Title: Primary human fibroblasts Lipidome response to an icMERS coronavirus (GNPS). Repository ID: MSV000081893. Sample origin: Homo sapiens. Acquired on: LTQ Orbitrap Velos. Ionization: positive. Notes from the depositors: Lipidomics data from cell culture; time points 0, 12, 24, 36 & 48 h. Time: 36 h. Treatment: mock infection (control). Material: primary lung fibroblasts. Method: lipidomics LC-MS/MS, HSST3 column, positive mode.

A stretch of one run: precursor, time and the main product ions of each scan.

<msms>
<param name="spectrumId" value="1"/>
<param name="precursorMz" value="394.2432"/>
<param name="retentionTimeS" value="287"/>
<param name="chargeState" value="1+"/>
<masses>111.0485 157.0632 209.0904 334.2648 359.2490 362.3452 364.2693 376.2913 377.2172 394.2413</masses>
<heights>6 7 17 9 6 6 6 50 100 15</heights>
</msms>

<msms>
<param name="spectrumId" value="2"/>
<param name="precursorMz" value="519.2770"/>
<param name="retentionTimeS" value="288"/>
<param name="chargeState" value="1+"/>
<masses>195.1209 253.1830 255.1307 267.1950 311.2182 313.2071 327.2222 371.2526 387.2799 445.3157</masses>
<heights>37 50 57 19 25 57 42 25 50 100</heights>
</msms>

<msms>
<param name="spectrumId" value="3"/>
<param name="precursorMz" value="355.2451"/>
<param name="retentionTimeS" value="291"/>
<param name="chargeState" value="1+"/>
<masses>165.0892 195.0797 241.1404 241.8763 267.2188 277.1818 285.1756 309.2019 323.2127 337.2663</masses>
<heights>5 53 100 4 4 15 78 7 10 11</heights>
</msms>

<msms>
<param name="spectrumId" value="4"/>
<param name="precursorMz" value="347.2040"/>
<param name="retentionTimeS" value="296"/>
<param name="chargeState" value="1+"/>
<masses>270.1922 287.2380 289.2426 301.2846 304.2088 311.2366 312.1770 315.1563 329.2831 330.2717</masses>
<heights>10 14 29 11 13 16 11 43 100 45</heights>
</msms>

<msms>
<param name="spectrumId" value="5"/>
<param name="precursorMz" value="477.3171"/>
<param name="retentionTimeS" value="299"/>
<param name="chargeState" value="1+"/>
<masses>255.1158 269.1414 271.1451 285.1578 329.1026 345.1880 403.2764 445.2792 459.3186 460.2439</masses>
<heights>66 44 68 44 57 42 100 59 75 56</heights>
</msms>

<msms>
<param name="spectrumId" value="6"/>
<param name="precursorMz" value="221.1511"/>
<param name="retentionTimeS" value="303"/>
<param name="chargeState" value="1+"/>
<masses>123.0786 125.0815 151.0597 161.1234 163.0891 175.1175 177.1685 179.0936 193.1154 203.1380</masses>
<heights>9 6 14 37 14 14 5 28 7 100</heights>
</msms>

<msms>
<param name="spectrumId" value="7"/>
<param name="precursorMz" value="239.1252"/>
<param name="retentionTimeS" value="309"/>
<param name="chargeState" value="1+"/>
<masses>123.0542 139.0805 163.0312 179.1027 181.0469 193.0962 203.0909 207.0200 209.0794 221.1104</masses>
<heights>4 4 100 14 9 5 13 6 21 42</heights>
</msms>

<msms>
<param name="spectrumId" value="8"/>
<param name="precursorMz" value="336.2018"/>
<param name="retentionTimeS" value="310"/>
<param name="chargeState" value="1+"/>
<masses>113.0329 123.0774 136.0712 242.1791 273.1262 300.3438 301.2169 304.3066 318.1818 319.1748</masses>
<heights>11 9 35 16 16 10 26 11 100 62</heights>
</msms>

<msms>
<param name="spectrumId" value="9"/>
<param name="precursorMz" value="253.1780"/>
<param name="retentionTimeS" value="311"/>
<masses>113.0597 123.0803 151.0725 183.0986 193.1221 195.1009 221.1506 235.1324 235.1687 253.1772</masses>
<heights>10 7 100 99 5 13 8 14 9 62</heights>
</msms>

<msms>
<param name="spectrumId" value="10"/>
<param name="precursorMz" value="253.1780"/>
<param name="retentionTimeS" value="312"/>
<masses>123.0926 151.0610 183.0823 193.1380 195.1589 207.1869 217.1621 221.1584 235.1502 235.7866</masses>
<heights>6 6 64 7 12 6 7 15 100 6</heights>
</msms>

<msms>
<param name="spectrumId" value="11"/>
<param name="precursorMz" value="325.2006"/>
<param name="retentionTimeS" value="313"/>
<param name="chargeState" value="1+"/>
<masses>137.0412 183.1260 193.0049 209.1647 251.2304 265.2346 267.1965 289.2559 293.1638 307.1650</masses>
<heights>18 14 35 14 16 22 17 13 37 100</heights>
</msms>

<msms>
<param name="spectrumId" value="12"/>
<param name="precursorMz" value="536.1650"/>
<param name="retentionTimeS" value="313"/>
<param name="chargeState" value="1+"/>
<masses>149.0446 167.0552 221.0840 223.0633 281.0507 299.0613 341.0171 344.9753 359.0282 415.0358</masses>
<heights>46 13 9 10 54 100 7 19 15 40</heights>
</msms>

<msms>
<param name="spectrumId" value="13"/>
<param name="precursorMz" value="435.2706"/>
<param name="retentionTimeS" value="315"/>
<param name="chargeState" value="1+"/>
<masses>98.9841 143.1177 151.0726 155.1177 183.0985 209.1503 221.1505 233.1504 281.1840 293.1827</masses>
<heights>47 100 9 9 10 10 45 35 10 37</heights>
</msms>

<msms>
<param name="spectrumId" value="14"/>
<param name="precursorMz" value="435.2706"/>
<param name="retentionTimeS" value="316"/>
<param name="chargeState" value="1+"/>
<masses>143.0989 265.2579 281.1802 293.3105 322.9739 365.3170 371.2628 377.3384 403.3654 417.4172</masses>
<heights>27 42 78 57 50 46 33 37 100 92</heights>
</msms>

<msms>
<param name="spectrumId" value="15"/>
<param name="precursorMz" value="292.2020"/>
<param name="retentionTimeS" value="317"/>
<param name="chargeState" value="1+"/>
<masses>209.1683 218.1698 221.1189 222.1143 234.1828 246.0708 264.2210 273.1804 274.1653 275.0927</masses>
<heights>83 9 33 8 9 10 9 12 100 39</heights>
</msms>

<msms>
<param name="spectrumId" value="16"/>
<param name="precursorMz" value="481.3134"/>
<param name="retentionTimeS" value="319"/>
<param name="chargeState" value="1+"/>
<masses>157.1415 215.0763 369.1588 371.4164 387.4009 405.2755 421.3044 423.3148 449.3424 463.3242</masses>
<heights>9 7 6 5 8 100 8 65 4 17</heights>
</msms>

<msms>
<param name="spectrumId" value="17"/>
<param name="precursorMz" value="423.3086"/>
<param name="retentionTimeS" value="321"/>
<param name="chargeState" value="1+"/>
<masses>251.1686 329.2611 335.2517 347.2333 349.2073 363.2340 365.1950 391.2449 405.2747 406.2234</masses>
<heights>8 11 9 100 9 26 91 22 64 16</heights>
</msms>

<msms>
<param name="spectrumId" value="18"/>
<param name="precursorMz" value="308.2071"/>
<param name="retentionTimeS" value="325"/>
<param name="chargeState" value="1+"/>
<masses>99.1331 123.0914 164.0467 180.0564 248.2104 250.2270 262.3043 276.2538 290.1766 291.2125</masses>
<heights>6 6 13 7 11 7 7 8 100 17</heights>
</msms>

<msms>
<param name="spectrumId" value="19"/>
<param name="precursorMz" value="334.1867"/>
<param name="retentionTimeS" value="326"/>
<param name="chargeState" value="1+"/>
<masses>97.0721 100.9955 113.0030 115.0426 171.0876 251.1195 260.1265 299.0876 316.2276 317.1627</masses>
<heights>9 10 9 8 9 16 10 14 100 45</heights>
</msms>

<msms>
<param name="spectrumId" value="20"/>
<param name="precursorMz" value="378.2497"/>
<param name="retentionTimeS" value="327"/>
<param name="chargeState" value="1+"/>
<masses>99.0993 113.1283 123.1566 157.1442 248.3090 342.2182 343.2685 346.2901 360.3131 361.2184</masses>
<heights>16 20 12 17 13 12 19 17 100 98</heights>
</msms>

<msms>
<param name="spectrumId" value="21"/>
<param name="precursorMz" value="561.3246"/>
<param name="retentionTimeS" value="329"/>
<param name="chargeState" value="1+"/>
<masses>195.0268 253.0956 311.1589 369.2467 423.2816 427.2916 429.2780 441.2714 487.3329 501.3823</masses>
<heights>22 50 79 75 17 53 42 36 100 41</heights>
</msms>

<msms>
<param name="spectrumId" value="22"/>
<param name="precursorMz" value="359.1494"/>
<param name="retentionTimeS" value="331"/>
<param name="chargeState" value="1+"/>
<masses>91.0327 96.9853 127.0128 145.0001 219.0610 231.0803 249.0811 251.1149 267.0599 341.1702</masses>
<heights>18 8 22 14 7 8 31 100 51 44</heights>
</msms>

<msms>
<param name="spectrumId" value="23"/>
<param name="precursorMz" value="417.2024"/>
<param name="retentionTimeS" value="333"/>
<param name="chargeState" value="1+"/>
<masses>255.1188 315.1121 329.1695 347.1351 359.3114 382.3275 385.2025 398.2557 399.2265 400.1830</masses>
<heights>18 38 34 17 16 14 35 26 100 30</heights>
</msms>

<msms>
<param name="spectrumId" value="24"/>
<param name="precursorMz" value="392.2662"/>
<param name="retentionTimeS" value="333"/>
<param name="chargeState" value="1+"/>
<masses>113.1028 148.9724 280.1011 289.2121 329.2185 341.2325 357.2403 373.2668 374.2212 375.1818</masses>
<heights>16 18 17 14 18 15 35 24 100 66</heights>
</msms>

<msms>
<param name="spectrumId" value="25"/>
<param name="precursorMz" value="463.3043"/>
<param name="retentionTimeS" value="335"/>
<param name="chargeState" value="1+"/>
<masses>171.1013 305.2058 334.3042 369.2389 387.3224 403.3114 405.3067 431.2854 445.3673 446.2525</masses>
<heights>23 19 36 21 26 19 90 36 91 100</heights>
</msms>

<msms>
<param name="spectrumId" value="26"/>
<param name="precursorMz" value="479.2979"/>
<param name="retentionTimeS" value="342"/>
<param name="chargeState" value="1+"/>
<masses>375.2722 385.3523 403.1730 415.3253 419.3583 421.2670 432.2583 447.2358 461.3629 462.2229</masses>
<heights>64 35 77 32 55 81 55 99 100 34</heights>
</msms>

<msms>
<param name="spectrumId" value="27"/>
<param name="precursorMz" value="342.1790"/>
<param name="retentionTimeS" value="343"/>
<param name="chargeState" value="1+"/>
<masses>225.2452 279.2718 282.2130 284.3468 297.2909 306.3256 307.3092 310.3332 324.2611 325.2142</masses>
<heights>13 14 13 16 12 15 24 22 100 97</heights>
</msms>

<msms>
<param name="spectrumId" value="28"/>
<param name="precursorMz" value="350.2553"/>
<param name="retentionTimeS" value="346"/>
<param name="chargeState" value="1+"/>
<masses>250.1169 266.1409 287.1036 290.2239 292.2024 315.1947 318.2015 322.2339 332.2168 333.2000</masses>
<heights>12 17 16 10 100 12 18 10 99 32</heights>
</msms>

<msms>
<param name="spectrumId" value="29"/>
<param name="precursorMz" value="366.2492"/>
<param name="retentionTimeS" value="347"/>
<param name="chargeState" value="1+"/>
<masses>164.1073 233.1511 295.1875 296.1905 304.2327 320.1958 321.1997 330.2048 334.1752 348.2172</masses>
<heights>9 11 24 49 10 12 100 13 10 25</heights>
</msms>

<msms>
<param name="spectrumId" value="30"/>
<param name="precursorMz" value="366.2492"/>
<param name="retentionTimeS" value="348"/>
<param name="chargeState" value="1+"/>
<masses>251.1000 293.1996 295.2530 296.1524 306.2518 320.2200 321.2155 334.2889 348.2260 349.1907</masses>
<heights>11 16 17 24 15 22 100 22 93 25</heights>
</msms>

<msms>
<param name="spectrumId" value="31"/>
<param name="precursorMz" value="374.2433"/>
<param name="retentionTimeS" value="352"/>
<masses>290.0664 291.1521 300.2533 311.2497 314.1363 329.2648 339.1936 342.2224 356.2488 357.1768</masses>
<heights>10 53 13 11 10 11 20 12 55 100</heights>
</msms>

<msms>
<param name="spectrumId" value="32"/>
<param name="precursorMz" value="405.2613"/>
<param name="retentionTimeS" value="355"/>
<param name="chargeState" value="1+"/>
<masses>345.2581 359.2514 360.1813 369.2492 370.3171 373.2787 386.2999 387.3463 388.1866 396.7738</masses>
<heights>16 22 37 10 9 19 10 87 100 13</heights>
</msms>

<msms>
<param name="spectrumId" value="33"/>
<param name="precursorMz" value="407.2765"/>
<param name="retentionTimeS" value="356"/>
<masses>304.1944 305.2044 334.3047 347.2260 349.2458 372.2800 375.2261 388.2756 389.3186 390.2220</masses>
<heights>100 47 13 14 12 18 14 15 55 50</heights>
</msms>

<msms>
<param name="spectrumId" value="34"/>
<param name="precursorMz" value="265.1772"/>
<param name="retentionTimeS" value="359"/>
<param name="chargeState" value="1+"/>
<masses>119.0838 129.0843 195.1305 205.1600 219.1822 223.1660 229.1989 233.1768 237.1643 247.1729</masses>
<heights>10 14 38 9 20 9 11 100 10 93</heights>
</msms>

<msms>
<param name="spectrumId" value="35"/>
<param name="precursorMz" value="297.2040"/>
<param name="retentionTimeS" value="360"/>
<masses>102.0735 195.1352 196.0576 219.1419 237.1739 239.2079 253.1710 261.1579 265.1653 279.1658</masses>
<heights>8 6 100 4 5 4 24 4 30 34</heights>
</msms>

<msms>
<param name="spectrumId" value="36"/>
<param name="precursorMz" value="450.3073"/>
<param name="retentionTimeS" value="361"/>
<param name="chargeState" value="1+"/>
<masses>374.3577 391.3736 392.3334 393.2172 394.2278 415.3148 418.2977 432.3520 433.2814 441.5371</masses>
<heights>5 34 100 6 6 7 7 30 16 18</heights>
</msms>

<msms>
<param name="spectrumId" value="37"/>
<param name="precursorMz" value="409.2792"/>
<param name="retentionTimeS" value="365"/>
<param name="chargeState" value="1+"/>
<masses>292.2045 293.1690 332.2382 333.2605 349.2311 360.2235 361.2622 390.2372 391.2895 392.2721</masses>
<heights>46 41 12 13 6 6 8 3 15 100</heights>
</msms>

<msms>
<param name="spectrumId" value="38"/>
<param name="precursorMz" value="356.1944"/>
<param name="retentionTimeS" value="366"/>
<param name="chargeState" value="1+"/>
<masses>258.1933 296.2354 297.2274 298.2752 300.2551 321.2467 324.2160 337.4051 338.2689 339.2221</masses>
<heights>20 12 10 19 10 16 16 15 99 100</heights>
</msms>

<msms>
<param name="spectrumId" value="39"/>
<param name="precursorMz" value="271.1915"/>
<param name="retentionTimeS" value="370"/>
<masses>113.0535 171.0724 195.1461 197.2297 225.1986 229.1544 235.1984 243.1908 253.1770 254.1910</masses>
<heights>16 19 18 11 27 16 20 9 100 50</heights>
</msms>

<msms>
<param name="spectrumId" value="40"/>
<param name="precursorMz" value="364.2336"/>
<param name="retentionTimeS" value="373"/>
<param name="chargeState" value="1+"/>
<masses>140.1432 164.1066 263.1763 280.1649 292.2017 304.2017 317.2075 346.2485</masses>
<heights>22 1 2 5 5 2 1 100</heights>
</msms>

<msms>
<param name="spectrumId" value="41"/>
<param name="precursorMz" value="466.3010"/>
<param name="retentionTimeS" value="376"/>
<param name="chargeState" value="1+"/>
<masses>392.3629 408.3015 409.3023 410.2190 419.3340 434.3008 447.5471 448.3480 449.2594 466.3052</masses>
<heights>20 58 21 37 57 17 15 100 55 51</heights>
</msms>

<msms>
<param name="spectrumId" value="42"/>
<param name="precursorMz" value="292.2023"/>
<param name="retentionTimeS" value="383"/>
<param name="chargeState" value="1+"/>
<masses>164.1479 209.2069 234.2277 236.1396 246.1859 260.2395 264.2499 273.2822 274.2155 275.1702</masses>
<heights>11 35 13 9 11 9 10 11 100 26</heights>
</msms>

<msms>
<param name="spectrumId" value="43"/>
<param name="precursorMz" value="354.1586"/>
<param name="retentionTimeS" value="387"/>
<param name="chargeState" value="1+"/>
<masses>222.1156 270.1931 280.2258 296.3144 318.2829 319.2722 322.2427 335.4132 336.2586 337.2158</masses>
<heights>15 7 9 17 10 7 13 8 100 21</heights>
</msms>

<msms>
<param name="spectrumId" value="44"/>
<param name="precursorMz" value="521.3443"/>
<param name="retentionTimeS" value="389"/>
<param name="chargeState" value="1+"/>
<masses>181.0962 215.0381 339.1946 427.3778 445.2349 461.3265 463.2588 489.2880 503.3362 521.3517</masses>
<heights>20 59 36 16 100 17 77 48 35 21</heights>
</msms>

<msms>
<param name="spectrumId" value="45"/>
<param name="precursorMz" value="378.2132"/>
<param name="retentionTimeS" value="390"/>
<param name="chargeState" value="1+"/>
<masses>102.0936 140.1254 239.1812 265.2838 266.2242 292.1845 304.2613 332.3109 360.2363 361.2164</masses>
<heights>5 4 14 4 7 100 6 3 83 14</heights>
</msms>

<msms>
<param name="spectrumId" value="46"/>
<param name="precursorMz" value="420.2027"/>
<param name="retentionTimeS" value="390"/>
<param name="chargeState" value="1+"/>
<masses>97.0646 101.0594 292.2016 304.2012 318.1790 336.1927 337.1714 344.2322 374.2419 375.2469</masses>
<heights>14 17 54 22 21 14 16 38 56 100</heights>
</msms>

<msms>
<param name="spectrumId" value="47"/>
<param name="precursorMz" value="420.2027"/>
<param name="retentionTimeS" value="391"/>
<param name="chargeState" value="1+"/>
<masses>283.0621 292.1820 318.2057 344.3074 362.2750 374.2592 375.2946 385.2588 402.3217 403.1859</masses>
<heights>12 18 18 33 33 18 41 20 62 100</heights>
</msms>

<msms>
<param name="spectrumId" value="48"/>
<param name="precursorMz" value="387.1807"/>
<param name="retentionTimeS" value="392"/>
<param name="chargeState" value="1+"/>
<masses>105.0679 119.0299 127.0117 145.0033 233.0465 245.0741 263.0710 265.1001 281.0840 369.1966</masses>
<heights>100 8 19 6 8 6 25 15 67 10</heights>
</msms>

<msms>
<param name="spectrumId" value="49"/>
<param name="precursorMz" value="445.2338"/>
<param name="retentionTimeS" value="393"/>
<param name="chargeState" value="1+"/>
<masses>195.1376 196.1406 239.1249 255.1199 295.1898 296.1931 329.1574 329.1904 359.0273 445.2364</masses>
<heights>99 29 22 30 100 53 24 19 31 19</heights>
</msms>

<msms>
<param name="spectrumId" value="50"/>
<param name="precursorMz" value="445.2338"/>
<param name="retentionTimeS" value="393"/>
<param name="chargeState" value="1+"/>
<masses>255.2617 295.2103 296.1806 329.2318 371.3365 385.3392 413.3895 427.3588 428.4116 429.1643</masses>
<heights>16 90 23 17 10 10 17 22 11 100</heights>
</msms>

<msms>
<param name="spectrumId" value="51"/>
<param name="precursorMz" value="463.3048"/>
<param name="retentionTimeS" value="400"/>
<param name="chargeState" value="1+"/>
<masses>157.0497 305.2029 369.2160 387.3045 403.3311 405.2485 428.2972 431.2355 445.3435 446.2452</masses>
<heights>12 14 25 43 28 83 11 22 84 100</heights>
</msms>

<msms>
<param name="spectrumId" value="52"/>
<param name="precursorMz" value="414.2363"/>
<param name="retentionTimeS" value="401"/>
<masses>229.0531 312.3025 313.2231 330.2477 353.3381 354.3387 379.2593 395.3365 396.3267 397.2472</masses>
<heights>17 7 12 7 6 5 6 7 24 100</heights>
</msms>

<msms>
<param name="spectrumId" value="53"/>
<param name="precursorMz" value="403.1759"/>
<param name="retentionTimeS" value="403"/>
<masses>255.1821 265.1313 267.1012 283.1539 329.2021 347.2231 370.9933 384.3204 385.2323 386.1797</masses>
<heights>10 12 15 20 20 10 13 17 100 31</heights>
</msms>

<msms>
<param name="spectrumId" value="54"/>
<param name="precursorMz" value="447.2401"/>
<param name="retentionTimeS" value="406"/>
<masses>123.1167 181.0230 216.1221 217.1256 232.1174 255.1181 289.1039 311.0847 400.1936 402.2380</masses>
<heights>5 100 16 7 6 6 96 6 22 16</heights>
</msms>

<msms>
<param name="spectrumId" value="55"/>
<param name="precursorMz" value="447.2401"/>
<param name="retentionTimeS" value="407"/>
<masses>289.0998 387.2205 388.2702 389.3620 399.3386 402.3852 415.3161 429.3110 430.2833 431.1318</masses>
<heights>100 39 28 22 17 17 18 53 15 62</heights>
</msms>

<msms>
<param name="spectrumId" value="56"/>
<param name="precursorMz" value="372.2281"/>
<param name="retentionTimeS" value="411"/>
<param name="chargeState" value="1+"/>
<masses>270.2433 288.1551 289.1196 298.2393 312.3555 327.2574 337.2247 354.2367 355.2075 356.0934</masses>
<heights>6 100 11 6 5 16 5 46 99 5</heights>
</msms>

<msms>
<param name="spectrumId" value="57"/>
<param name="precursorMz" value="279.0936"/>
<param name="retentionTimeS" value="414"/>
<masses>149.0371 193.1104 203.1447 204.9735 219.1749 221.0982 233.1542 243.1763 260.1811 261.1559</masses>
<heights>7 9 7 17 7 15 9 16 8 100</heights>
</msms>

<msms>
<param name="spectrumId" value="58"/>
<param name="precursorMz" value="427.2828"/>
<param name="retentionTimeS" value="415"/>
<masses>140.1042 255.1429 258.1652 269.2061 295.2079 353.2253 367.2665 380.3430 409.3060 410.3477</masses>
<heights>10 8 42 11 11 10 18 100 17 14</heights>
</msms>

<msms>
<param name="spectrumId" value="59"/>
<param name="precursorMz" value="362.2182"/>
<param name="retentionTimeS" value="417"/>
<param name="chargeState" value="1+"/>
<masses>209.1285 278.0637 279.0471 279.1700 288.0477 288.1699 292.2016 293.1856 320.1966 344.2332</masses>
<heights>10 77 72 26 18 30 100 10 19 69</heights>
</msms>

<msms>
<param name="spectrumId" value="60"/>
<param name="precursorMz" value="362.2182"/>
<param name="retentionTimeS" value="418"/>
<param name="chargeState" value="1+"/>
<masses>99.0473 169.2154 278.1406 279.1836 292.2258 320.2757 330.1470 343.3697 344.2780 345.2011</masses>
<heights>15 11 10 29 17 9 11 12 84 100</heights>
</msms>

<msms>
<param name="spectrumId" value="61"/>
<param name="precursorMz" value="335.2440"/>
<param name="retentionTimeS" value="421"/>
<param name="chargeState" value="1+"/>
<masses>233.1528 250.1441 251.1641 275.2087 277.1599 293.2116 299.2364 303.2307 307.2971 317.2462</masses>
<heights>17 15 52 11 20 11 12 14 13 100</heights>
</msms>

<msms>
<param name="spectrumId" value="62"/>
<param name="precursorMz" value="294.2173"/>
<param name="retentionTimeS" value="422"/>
<masses>164.0847 182.1562 192.2374 206.2402 220.1905 238.1504 258.2191 262.2479 276.2552 277.3002</masses>
<heights>52 62 12 15 18 44 23 12 100 23</heights>
</msms>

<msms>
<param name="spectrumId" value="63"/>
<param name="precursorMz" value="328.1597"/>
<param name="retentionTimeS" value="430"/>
<masses>230.2197 245.1110 252.1393 270.2847 282.2289 292.2946 293.1862 296.1788 310.2432 311.2114</masses>
<heights>12 27 17 23 11 10 15 18 100 92</heights>
</msms>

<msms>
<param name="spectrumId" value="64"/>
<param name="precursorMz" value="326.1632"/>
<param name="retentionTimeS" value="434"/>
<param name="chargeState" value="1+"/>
<masses>154.1610 207.1676 228.2336 243.0903 268.2157 281.2451 284.2958 294.1815 308.2619 309.1939</masses>
<heights>11 20 15 31 16 22 27 21 100 56</heights>
</msms>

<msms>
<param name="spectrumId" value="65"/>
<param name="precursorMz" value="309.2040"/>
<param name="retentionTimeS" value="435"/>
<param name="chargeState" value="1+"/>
<masses>123.0932 235.2621 239.1461 249.2282 251.1992 263.2865 267.2113 273.2166 277.1615 291.2182</masses>
<heights>7 6 9 7 12 9 9 12 49 100</heights>
</msms>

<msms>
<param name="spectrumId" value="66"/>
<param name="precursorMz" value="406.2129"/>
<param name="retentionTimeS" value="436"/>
<masses>220.1076 233.1169 304.1653 306.1812 322.1758 360.2274 361.1276 361.2310 378.3335 388.2577</masses>
<heights>9 5 100 7 61 11 5 10 32 20</heights>
</msms>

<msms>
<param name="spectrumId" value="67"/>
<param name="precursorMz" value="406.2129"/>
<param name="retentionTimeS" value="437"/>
<masses>304.2021 305.2448 306.2961 322.2247 360.2565 361.2312 378.3623 387.3290 388.3085 389.2410</masses>
<heights>100 4 6 8 6 10 32 4 64 20</heights>
</msms>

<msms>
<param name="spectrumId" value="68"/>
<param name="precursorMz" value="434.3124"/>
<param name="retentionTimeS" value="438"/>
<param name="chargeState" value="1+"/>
<masses>292.1972 350.1617 374.2565 376.3407 388.2406 389.2135 392.2639 399.3094 416.2552 417.2274</masses>
<heights>35 7 8 100 27 87 70 9 53 45</heights>
</msms>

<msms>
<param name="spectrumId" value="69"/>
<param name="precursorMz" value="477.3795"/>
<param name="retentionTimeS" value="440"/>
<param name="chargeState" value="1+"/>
<masses>102.0972 375.3015 376.3062 377.3258 390.2942 419.2785 432.2159 445.3041 459.3268 460.3017</masses>
<heights>100 4 22 4 5 4 9 4 13 6</heights>
</msms>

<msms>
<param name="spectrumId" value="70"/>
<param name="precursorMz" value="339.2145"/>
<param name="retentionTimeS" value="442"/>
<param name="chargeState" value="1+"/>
<masses>119.0490 163.0725 209.1142 233.1505 239.1250 245.1505 263.1612 277.1768 309.2030 339.2128</masses>
<heights>2 56 3 10 2 10 100 2 6 5</heights>
</msms>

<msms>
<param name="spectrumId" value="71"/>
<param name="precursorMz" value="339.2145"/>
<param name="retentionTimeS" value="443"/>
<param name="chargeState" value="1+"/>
<masses>263.1271 279.2310 281.1779 283.2325 293.1907 303.1635 307.1801 309.1846 321.1966 322.1693</masses>
<heights>100 5 4 3 6 8 8 11 33 3</heights>
</msms>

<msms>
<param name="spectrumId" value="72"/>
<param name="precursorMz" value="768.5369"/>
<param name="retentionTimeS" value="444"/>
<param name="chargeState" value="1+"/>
<masses>392.2499 393.3625 627.5387 687.5864 725.3752 732.5087 733.3969 736.5767 750.6942 751.5488</masses>
<heights>34 100 46 36 21 24 42 49 75 82</heights>
</msms>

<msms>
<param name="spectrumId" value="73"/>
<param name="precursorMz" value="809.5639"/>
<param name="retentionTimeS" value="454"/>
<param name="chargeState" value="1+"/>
<masses>376.4052 416.2381 423.2686 434.3549 624.6074 749.4114 763.4956 777.5630 791.3696 792.4456</masses>
<heights>21 22 23 100 42 35 25 42 46 29</heights>
</msms>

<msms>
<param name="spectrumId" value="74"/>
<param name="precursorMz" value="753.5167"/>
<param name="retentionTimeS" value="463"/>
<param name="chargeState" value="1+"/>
<masses>376.3258 377.3115 378.2884 378.9257 735.4717 753.5062</masses>
<heights>60 100 64 3 2 2</heights>
</msms>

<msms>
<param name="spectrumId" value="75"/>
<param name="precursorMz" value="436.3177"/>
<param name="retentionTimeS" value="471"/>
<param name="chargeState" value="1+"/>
<masses>98.9838 163.0733 202.1063 203.1085 291.1818 302.1755 376.2573 377.2623 378.2583 419.2064</masses>
<heights>7 7 5 4 6 6 16 100 4 11</heights>
</msms>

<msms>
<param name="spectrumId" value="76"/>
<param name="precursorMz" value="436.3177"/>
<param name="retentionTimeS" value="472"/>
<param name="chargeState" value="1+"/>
<masses>376.3124 377.3158 378.2676 380.0581 404.2386 418.3305 419.2492 420.1463</masses>
<heights>25 100 10 1 2 7 44 1</heights>
</msms>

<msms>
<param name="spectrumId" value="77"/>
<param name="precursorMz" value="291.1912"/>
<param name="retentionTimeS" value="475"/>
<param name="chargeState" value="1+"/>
<masses>149.1124 209.1720 218.1699 231.1461 233.1797 245.2258 255.1183 263.2680 273.2414 274.2455</masses>
<heights>14 100 15 15 12 15 17 12 81 71</heights>
</msms>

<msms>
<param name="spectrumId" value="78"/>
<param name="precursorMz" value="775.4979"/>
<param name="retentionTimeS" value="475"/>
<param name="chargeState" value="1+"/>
<masses>171.1376 172.1410 398.2408 399.2443 400.2470</masses>
<heights>11 4 58 100 55</heights>
</msms>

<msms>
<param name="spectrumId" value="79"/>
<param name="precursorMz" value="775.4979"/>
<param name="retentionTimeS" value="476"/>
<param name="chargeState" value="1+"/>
<masses>398.3014 399.2913 400.2808 757.5975 758.5385</masses>
<heights>60 100 63 1 6</heights>
</msms>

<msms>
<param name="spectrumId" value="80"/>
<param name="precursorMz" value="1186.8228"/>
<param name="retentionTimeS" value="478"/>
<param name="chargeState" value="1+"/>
<masses>575.5415 604.2738 833.5480 834.8698 902.9955 975.6765 1100.0214 1101.5664 1168.7991 1169.7467</masses>
<heights>47 27 35 34 28 26 41 100 45 39</heights>
</msms>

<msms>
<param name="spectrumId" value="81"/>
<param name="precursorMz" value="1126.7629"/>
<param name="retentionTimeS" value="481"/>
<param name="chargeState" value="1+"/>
<masses>529.2104 744.7948 792.4404 829.5164 985.2045 1031.5251 1040.0034 1094.7330 1108.9617 1109.9459</masses>
<heights>24 25 33 21 42 24 60 42 36 100</heights>
</msms>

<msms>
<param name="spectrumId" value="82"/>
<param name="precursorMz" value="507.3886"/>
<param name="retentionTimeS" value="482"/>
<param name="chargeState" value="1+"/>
<masses>132.0562 376.3077 395.3566 420.3684 447.2910 456.3539 471.3871 475.2328 489.2612 490.3826</masses>
<heights>100 53 17 5 11 8 5 8 28 8</heights>
</msms>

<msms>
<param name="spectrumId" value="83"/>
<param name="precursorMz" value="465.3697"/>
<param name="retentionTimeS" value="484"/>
<masses>335.1087 335.8940 352.3600 376.3295 377.3191 378.3015 379.2411 391.3195 405.2461 447.3398</masses>
<heights>20 9 11 45 94 100 8 12 13 40</heights>
</msms>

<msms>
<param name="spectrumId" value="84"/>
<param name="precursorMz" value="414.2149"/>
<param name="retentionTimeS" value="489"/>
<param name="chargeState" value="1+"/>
<masses>255.2339 326.8080 351.2806 353.3022 354.2953 356.3223 379.3102 395.3304 396.2440 397.2423</masses>
<heights>14 12 14 19 12 12 27 21 59 100</heights>
</msms>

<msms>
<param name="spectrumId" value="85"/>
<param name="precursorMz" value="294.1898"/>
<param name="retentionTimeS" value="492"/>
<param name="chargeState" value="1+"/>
<masses>126.0549 209.1280 210.1125 210.1312 211.1156 219.1127 220.1160 275.1747 276.1786 294.1889</masses>
<heights>3 13 11 11 7 6 5 1 2 100</heights>
</msms>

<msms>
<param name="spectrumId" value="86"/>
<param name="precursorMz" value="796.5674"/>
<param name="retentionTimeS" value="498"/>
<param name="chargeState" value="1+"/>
<masses>421.2917 512.3956 708.5035 733.4102 760.6057 761.6051 762.5381 764.4520 778.4869 779.5944</masses>
<heights>100 28 32 35 30 76 47 44 99 47</heights>
</msms>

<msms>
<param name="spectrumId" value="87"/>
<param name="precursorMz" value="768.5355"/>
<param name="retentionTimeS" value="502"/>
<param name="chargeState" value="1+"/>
<masses>376.2745 392.4555 393.3536 425.8907 443.0307 607.4959 697.0913 733.6072 751.0653 751.6699</masses>
<heights>15 21 33 8 9 8 6 10 32 100</heights>
</msms>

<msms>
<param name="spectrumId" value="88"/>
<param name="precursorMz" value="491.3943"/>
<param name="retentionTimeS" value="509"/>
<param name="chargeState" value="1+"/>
<masses>376.3675 377.3077 431.2869 433.4560 455.3423 459.4224 473.3197 474.3480 482.8586 483.5247</masses>
<heights>100 6 12 10 6 8 37 17 20 10</heights>
</msms>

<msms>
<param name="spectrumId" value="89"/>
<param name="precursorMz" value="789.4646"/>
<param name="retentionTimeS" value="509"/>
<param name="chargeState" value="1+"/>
<masses>103.0384 105.0696 121.0647 133.0857 171.1378 184.0729 414.2053 432.2153 604.5341 789.4692</masses>
<heights>5 10 10 9 12 6 100 19 18 7</heights>
</msms>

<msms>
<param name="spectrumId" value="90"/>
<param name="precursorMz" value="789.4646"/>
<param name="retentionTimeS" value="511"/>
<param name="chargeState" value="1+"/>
<masses>414.2028 603.6491 604.5981 605.5535 658.0203 691.7378 729.6447 757.5344 771.6821 772.5494</masses>
<heights>100 10 91 2 2 2 2 3 7 35</heights>
</msms>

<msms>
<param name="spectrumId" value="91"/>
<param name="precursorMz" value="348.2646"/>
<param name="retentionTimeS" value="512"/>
<masses>136.0611 140.1426 149.0593 222.1235 264.1340 292.2020 306.1810 330.2082 330.2455 348.2643</masses>
<heights>1 1 1 1 16 8 50 1 1 100</heights>
</msms>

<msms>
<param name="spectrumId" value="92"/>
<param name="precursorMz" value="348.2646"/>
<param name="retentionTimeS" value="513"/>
<masses>264.1025 265.1527 288.2682 292.1995 306.1805 313.2567 316.2100 320.2203 330.2241 331.2749</masses>
<heights>24 5 4 39 100 5 3 5 27 20</heights>
</msms>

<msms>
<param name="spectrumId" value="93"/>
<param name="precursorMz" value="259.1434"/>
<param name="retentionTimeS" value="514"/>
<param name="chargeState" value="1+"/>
<masses>149.0610 175.1488 199.1243 201.1699 203.0545 213.2254 215.1635 217.0893 231.1338 241.1388</masses>
<heights>4 3 4 7 52 3 6 100 8 17</heights>
</msms>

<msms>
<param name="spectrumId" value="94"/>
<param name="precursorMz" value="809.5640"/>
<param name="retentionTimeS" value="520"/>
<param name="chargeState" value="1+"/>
<masses>533.4629 624.7026 694.9324 735.5127 749.6643 751.6346 777.5322 778.5192 791.6074 792.6063</masses>
<heights>25 61 36 43 100 33 40 24 78 38</heights>
</msms>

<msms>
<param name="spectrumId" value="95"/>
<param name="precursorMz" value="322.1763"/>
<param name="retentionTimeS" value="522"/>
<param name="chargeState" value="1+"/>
<masses>238.2008 248.1482 250.2968 266.2730 286.2515 290.3372 303.2741 304.2066 305.1215 322.1736</masses>
<heights>3 2 4 2 2 10 3 14 2 100</heights>
</msms>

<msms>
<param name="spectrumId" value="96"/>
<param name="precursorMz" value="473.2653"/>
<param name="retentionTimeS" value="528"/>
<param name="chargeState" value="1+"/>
<masses>102.0913 103.0946 123.1167 124.1200 128.1068 184.1691 185.1730 302.1941 303.1998 425.3088</masses>
<heights>100 27 22 11 5 6 4 2 3 5</heights>
</msms>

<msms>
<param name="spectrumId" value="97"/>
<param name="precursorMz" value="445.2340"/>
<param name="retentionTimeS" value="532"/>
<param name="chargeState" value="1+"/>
<masses>239.1994 313.2462 341.1253 371.3181 385.3181 387.3363 413.2460 427.3344 428.4237 429.1654</masses>
<heights>3 3 5 4 4 4 5 17 7 100</heights>
</msms>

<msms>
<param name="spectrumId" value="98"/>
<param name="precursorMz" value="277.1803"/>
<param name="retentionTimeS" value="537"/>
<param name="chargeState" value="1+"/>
<masses>93.0699 109.1012 137.0960 149.0232 149.0596 189.1272 215.1428 217.1583 259.1691 277.1772</masses>
<heights>17 82 25 20 100 16 21 37 29 55</heights>
</msms>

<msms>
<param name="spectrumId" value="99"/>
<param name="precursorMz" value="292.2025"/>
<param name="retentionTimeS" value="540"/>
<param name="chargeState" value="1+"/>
<masses>190.0829 204.2371 209.2281 236.2009 246.2018 251.1092 260.2181 264.2708 274.2183 275.1598</masses>
<heights>11 11 13 16 20 18 25 13 100 40</heights>
</msms>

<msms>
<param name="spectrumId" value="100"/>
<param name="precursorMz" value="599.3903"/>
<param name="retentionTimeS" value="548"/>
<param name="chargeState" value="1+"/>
<masses>184.1115 216.1120 216.7807 298.2162 302.2275 385.3325 416.2954 467.4354 538.5595 581.4728</masses>
<heights>5 67 6 41 39 37 40 100 8 8</heights>
</msms>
